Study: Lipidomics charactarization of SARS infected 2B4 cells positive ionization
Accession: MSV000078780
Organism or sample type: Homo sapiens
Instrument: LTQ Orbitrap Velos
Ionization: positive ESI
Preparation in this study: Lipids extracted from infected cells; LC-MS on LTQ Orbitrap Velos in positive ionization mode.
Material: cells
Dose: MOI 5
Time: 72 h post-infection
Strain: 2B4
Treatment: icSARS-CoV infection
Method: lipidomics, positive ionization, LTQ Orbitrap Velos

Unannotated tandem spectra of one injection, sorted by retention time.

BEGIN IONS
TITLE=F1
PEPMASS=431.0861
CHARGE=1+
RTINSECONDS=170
413.0754 100
98.9840 76
208.9525 20
210.9496 9
361.0245 9
395.0648 5
343.0141 5
END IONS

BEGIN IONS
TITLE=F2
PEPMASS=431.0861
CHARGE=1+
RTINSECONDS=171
413.0630 100
320.8574 72
318.8691 36
342.9797 25
414.0493 9
208.8593 6
340.9949 5
342.1201 4
311.1945 3
END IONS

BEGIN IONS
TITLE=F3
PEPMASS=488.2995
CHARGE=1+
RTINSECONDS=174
415.2306 100
470.2080 66
471.2751 49
479.3000 32
444.1695 27
445.1800 17
481.5089 15
446.0734 12
472.1331 12
429.2508 12
466.3789 10
401.0233 8
443.2009 8
453.3661 7
END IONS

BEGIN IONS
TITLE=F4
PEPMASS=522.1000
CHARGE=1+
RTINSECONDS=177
504.4032 100
505.1458 59
503.5881 33
184.0266 21
478.1895 10
201.1212 8
487.2494 8
513.3858 7
462.2819 7
512.5320 5
479.1250 4
459.3058 4
491.3214 4
500.1899 4
END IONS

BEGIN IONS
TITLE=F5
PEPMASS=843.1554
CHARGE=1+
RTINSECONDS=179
412.0439 100
411.0598 74
808.1165 33
END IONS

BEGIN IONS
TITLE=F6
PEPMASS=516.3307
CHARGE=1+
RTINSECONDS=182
498.2964 100
499.2551 83
507.0711 22
481.1841 20
473.2189 18
472.2805 15
460.3581 15
507.9365 14
373.1797 13
480.2025 13
456.1600 12
500.1614 11
502.2652 10
486.1534 10
END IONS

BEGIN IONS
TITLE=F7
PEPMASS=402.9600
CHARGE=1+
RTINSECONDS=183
385.1868 100
388.0154 63
386.1420 50
384.3806 35
283.2837 23
387.0062 22
359.1553 17
367.1945 14
394.2642 11
265.1581 8
357.4026 8
343.2466 8
347.2280 7
326.0975 7
END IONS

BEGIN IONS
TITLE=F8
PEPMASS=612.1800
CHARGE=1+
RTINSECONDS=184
357.0669 100
355.0693 68
356.0696 45
285.0093 38
221.0837 29
287.0064 28
149.0445 19
299.0608 18
239.0954 15
200.0937 14
223.0809 14
281.0514 13
286.0099 12
301.0581 12
END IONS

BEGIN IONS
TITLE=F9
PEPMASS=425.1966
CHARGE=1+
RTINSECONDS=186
407.1629 100
408.1532 39
338.0961 23
389.1861 20
416.0836 15
327.2177 14
381.2045 12
417.0945 9
365.1214 9
406.2189 8
379.2814 7
383.1637 7
363.1817 5
158.9578 5
END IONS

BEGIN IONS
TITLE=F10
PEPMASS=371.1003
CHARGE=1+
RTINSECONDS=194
285.0089 100
355.0692 36
371.1008 12
91.0573 12
129.0542 6
268.2629 5
266.9984 5
299.0592 5
128.9535 5
268.9774 5
111.0442 4
133.0855 3
END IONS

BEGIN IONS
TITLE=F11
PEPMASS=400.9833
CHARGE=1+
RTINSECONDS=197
383.2571 100
385.9653 32
384.2088 23
300.1396 21
365.2917 18
301.2217 17
391.9758 17
392.8834 13
357.1924 11
385.0647 11
201.1365 10
299.1672 10
283.3127 8
326.9470 8
END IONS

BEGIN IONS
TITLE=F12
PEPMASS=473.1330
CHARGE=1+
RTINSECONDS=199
455.2534 100
431.1666 76
413.1389 56
456.2145 38
463.9887 31
464.7586 22
417.2730 20
429.3002 15
397.3745 11
442.0310 11
443.1656 11
454.3271 11
437.2246 8
416.2854 8
END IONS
